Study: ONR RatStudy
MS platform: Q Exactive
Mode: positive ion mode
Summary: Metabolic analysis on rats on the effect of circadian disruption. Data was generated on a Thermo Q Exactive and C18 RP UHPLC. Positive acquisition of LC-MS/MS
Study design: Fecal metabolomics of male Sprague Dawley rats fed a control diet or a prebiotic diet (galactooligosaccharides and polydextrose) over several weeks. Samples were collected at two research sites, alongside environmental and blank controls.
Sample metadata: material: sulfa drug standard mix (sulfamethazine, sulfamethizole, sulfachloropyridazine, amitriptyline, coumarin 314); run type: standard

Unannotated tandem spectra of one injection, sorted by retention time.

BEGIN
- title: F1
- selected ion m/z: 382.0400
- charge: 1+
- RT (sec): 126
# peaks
(360.027,182),
(359.024,1000),
(342.016,130),
(341.013,769),
(296.064,143),
(295.061,831),
(278.056,105),
(277.051,791),
(214.121,294),
(203.012,130)
END

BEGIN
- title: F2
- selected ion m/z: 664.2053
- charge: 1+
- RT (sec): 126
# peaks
(387.125,167),
(386.121,832),
(368.111,169),
(342.131,220),
(324.121,109),
(229.103,103),
(228.100,855),
(211.093,121),
(210.089,1000),
(207.027,193)
END

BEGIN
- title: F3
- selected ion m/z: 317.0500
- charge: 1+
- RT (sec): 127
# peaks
(295.044,45),
(290.102,1000),
(274.107,50),
(272.091,487),
(271.033,73),
(228.102,75),
(228.066,46),
(188.107,46),
(163.100,46),
(156.012,157)
END

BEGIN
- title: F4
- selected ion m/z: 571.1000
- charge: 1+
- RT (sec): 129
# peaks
(302.076,141),
(301.073,1000),
(294.016,20),
(293.014,161),
(226.026,18),
(146.069,31),
(89.060,14)
END

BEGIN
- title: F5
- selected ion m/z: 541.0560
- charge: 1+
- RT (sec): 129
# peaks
(272.034,77),
(271.032,665),
(157.015,58),
(156.011,1000),
(116.028,37),
(108.044,148),
(92.049,85),
(68.050,10)
END

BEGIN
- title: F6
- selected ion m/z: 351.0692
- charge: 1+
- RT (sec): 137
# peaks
(351.070,1000),
(334.165,20),
(325.869,13),
(287.106,16),
(268.062,14),
(245.235,13),
(206.087,22),
(205.085,430),
(174.099,14),
(173.095,341)
END

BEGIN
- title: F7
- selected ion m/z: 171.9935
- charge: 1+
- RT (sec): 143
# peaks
(150.014,462),
(149.941,177),
(148.977,1000),
(132.004,92),
(130.967,328),
(125.961,121),
(122.019,197),
(109.959,127),
(107.950,100),
(89.940,101)
END

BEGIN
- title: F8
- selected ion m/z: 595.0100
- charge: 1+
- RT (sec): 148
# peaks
(310.996,105),
(310.002,311),
(308.999,1000),
(308.005,200),
(307.002,253),
(133.086,28),
(91.057,11),
(89.060,71),
(87.044,28),
(73.029,30)
END

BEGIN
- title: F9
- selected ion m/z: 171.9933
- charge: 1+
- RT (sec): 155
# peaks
(150.014,458),
(149.941,158),
(148.977,1000),
(132.004,87),
(130.966,251),
(125.961,100),
(122.019,186),
(109.959,92),
(107.950,92),
(89.940,86)
END

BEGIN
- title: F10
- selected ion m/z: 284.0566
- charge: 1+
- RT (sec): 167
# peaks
(262.045,151),
(261.042,1000),
(243.030,81),
(238.086,95),
(231.900,95),
(225.021,100),
(220.905,86),
(197.012,118),
(156.012,477),
(108.044,117)
END

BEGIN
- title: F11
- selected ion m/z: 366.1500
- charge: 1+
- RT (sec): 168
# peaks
(335.133,212),
(334.129,1000),
(306.132,223),
(260.091,505),
(249.075,105),
(175.039,615),
(147.044,182),
(98.060,832),
(90.977,473),
(86.060,334)
END

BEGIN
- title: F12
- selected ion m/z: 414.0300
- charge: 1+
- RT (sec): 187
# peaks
(392.016,83),
(391.014,549),
(374.006,173),
(373.003,1000),
(328.054,87),
(327.051,551),
(309.040,378),
(235.001,81),
(204.113,123),
(172.087,113)
END

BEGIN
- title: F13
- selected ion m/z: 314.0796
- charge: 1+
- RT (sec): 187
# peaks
(314.080,264),
(245.103,229),
(220.018,134),
(158.082,118),
(158.007,780),
(157.081,168),
(156.077,1000),
(156.012,127),
(108.044,480),
(92.050,277)
END

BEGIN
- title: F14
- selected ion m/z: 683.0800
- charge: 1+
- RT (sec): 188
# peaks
(392.016,95),
(391.013,575),
(374.006,174),
(373.003,1000),
(328.055,84),
(327.051,538),
(309.040,286),
(245.104,60),
(204.113,84),
(172.087,70)
END

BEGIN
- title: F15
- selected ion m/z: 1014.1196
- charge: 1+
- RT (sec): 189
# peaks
(640.084,67),
(639.082,117),
(608.063,26),
(413.999,105),
(412.996,1000),
(394.985,400),
(333.063,456),
(268.093,128),
(219.101,230),
(204.077,236)
END

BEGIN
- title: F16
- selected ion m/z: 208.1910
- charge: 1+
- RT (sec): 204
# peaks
(184.969,56),
(162.008,34),
(149.060,108),
(143.997,462),
(125.986,236),
(120.981,48),
(115.964,39),
(102.970,173),
(84.960,1000),
(73.065,42)
END

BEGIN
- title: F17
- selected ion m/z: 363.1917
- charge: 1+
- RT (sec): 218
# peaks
(318.134,31),
(291.105,165),
(290.102,1000),
(273.095,95),
(272.092,487),
(228.103,29),
(200.107,21),
(149.024,79),
(57.070,102)
END

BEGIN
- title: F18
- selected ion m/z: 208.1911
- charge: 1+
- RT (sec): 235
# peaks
(184.969,42),
(162.008,42),
(149.060,80),
(143.997,400),
(125.986,202),
(120.981,44),
(115.964,35),
(102.970,150),
(84.960,1000),
(73.065,39)
END

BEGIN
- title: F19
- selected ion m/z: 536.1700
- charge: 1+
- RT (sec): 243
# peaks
(300.062,226),
(299.062,1000),
(281.051,133),
(239.096,61),
(167.055,325),
(149.045,170),
(91.057,154),
(89.060,55),
(73.047,55),
(69.034,61)
END

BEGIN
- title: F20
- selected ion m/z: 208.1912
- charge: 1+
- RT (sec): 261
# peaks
(162.007,47),
(149.060,82),
(143.997,468),
(125.986,236),
(123.973,27),
(120.981,47),
(115.964,50),
(102.970,161),
(84.960,1000),
(73.065,38)
END

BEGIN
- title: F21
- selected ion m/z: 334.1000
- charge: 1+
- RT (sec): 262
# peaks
(175.111,1000),
(148.156,891),
(89.059,770),
(88.076,800),
(80.910,814),
(66.918,788)
END

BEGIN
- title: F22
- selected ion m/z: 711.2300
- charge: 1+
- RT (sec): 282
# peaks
(417.105,48),
(416.102,244),
(399.094,199),
(398.091,1000),
(370.060,50),
(360.075,21),
(334.096,33),
(328.085,24),
(316.085,136),
(298.074,25)
END

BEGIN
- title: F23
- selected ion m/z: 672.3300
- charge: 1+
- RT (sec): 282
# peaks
(315.141,83),
(314.138,467),
(287.110,58),
(286.107,379),
(269.100,149),
(268.097,1000)
END

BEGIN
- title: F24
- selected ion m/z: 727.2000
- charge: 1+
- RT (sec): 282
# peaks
(415.067,234),
(414.064,1000),
(371.077,149),
(370.074,837),
(342.043,81),
(336.121,19),
(329.035,19),
(326.047,57),
(286.107,23),
(268.096,97)
END

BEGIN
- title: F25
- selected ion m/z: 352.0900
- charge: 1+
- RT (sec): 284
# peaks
(352.092,1000),
(342.117,177),
(334.104,25),
(333.111,370),
(328.101,54),
(319.096,59),
(305.079,23),
(270.060,26),
(268.097,66),
(230.140,140)
END

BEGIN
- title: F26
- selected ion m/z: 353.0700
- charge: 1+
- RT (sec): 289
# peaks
(330.051,376),
(313.041,163),
(312.040,1000),
(270.059,69),
(230.141,198),
(185.997,69),
(163.977,821),
(145.966,110),
(135.982,94),
(81.070,44)
END

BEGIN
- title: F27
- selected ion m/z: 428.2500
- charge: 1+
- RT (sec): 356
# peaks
(287.179,101),
(219.044,45),
(205.028,126),
(162.982,53),
(162.969,220),
(144.982,654),
(121.966,1000),
(89.060,44),
(87.044,44),
(71.086,100)
END

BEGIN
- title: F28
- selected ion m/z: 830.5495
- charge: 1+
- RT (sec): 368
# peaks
(434.299,146),
(433.300,655),
(364.222,151),
(363.220,1000),
(254.998,103),
(229.002,890),
(227.022,290),
(213.006,243),
(147.120,492),
(91.057,287)
END

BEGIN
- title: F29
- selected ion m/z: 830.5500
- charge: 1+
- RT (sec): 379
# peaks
(434.300,310),
(433.299,812),
(363.221,1000),
(254.999,280),
(229.001,939),
(227.023,425),
(214.985,220),
(213.006,230),
(147.120,394),
(91.057,255)
END

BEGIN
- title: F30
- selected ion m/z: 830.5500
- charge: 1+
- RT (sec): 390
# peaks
(434.301,279),
(433.298,666),
(364.223,298),
(363.221,1000),
(339.093,149),
(281.104,145),
(229.002,821),
(227.023,430),
(147.120,369),
(91.057,359)
END

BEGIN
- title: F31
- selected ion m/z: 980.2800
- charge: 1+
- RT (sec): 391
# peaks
(359.029,411),
(355.070,309),
(299.061,1000),
(239.095,628),
(225.043,361),
(221.085,208),
(167.056,604),
(149.045,281),
(91.057,945),
(73.047,366)
END

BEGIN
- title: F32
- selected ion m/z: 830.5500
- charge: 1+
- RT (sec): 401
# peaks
(509.299,106),
(433.299,516),
(363.220,1000),
(268.976,118),
(254.999,278),
(239.095,115),
(229.002,501),
(227.022,201),
(147.120,248),
(91.057,344)
END

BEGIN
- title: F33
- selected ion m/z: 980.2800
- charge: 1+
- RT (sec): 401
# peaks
(359.029,417),
(355.070,263),
(299.061,1000),
(285.009,221),
(239.095,657),
(225.043,453),
(167.056,579),
(149.045,259),
(91.057,869),
(73.047,333)
END

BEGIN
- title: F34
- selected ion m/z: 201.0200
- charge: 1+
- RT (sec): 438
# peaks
(201.019,84),
(179.008,106),
(178.987,42),
(178.938,76),
(178.004,1000),
(177.008,52),
(158.998,37),
(135.981,72),
(90.977,107),
(56.050,40)
END

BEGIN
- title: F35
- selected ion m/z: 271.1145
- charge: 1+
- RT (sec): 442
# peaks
(271.115,1000),
(247.048,45),
(226.918,38),
(224.920,65),
(189.007,31),
(184.979,30),
(165.993,33),
(162.998,151),
(135.003,409),
(90.977,116)
END

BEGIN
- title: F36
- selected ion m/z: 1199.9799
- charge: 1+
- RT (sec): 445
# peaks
(1125.366,15),
(538.540,41),
(537.536,167),
(352.167,12),
(300.308,12),
(299.305,296),
(283.282,121),
(282.278,1000),
(281.295,378),
(254.246,13)
END

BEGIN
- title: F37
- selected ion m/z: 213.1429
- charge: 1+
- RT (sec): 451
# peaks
(213.142,488),
(191.024,298),
(190.987,165),
(190.938,82),
(190.003,134),
(171.943,700),
(148.927,714),
(145.043,96),
(127.953,1000),
(64.016,508)
END

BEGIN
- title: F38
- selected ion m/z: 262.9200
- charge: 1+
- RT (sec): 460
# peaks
(262.924,93),
(240.911,47),
(239.908,1000),
(238.912,39),
(189.881,212),
(153.860,44),
(150.975,117),
(148.977,125),
(144.982,47),
(121.966,62)
END

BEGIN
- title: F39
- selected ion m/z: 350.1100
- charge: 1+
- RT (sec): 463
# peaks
(310.092,70),
(309.088,416),
(269.065,133),
(268.062,1000),
(251.035,23),
(229.015,56),
(228.019,46),
(227.035,83),
(210.009,29),
(138.993,20)
END

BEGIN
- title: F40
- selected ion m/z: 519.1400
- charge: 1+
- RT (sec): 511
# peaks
(359.030,73),
(344.975,98),
(300.062,265),
(299.061,1000),
(281.052,107),
(239.096,77),
(167.056,262),
(149.045,134),
(91.057,317),
(73.047,75)
END
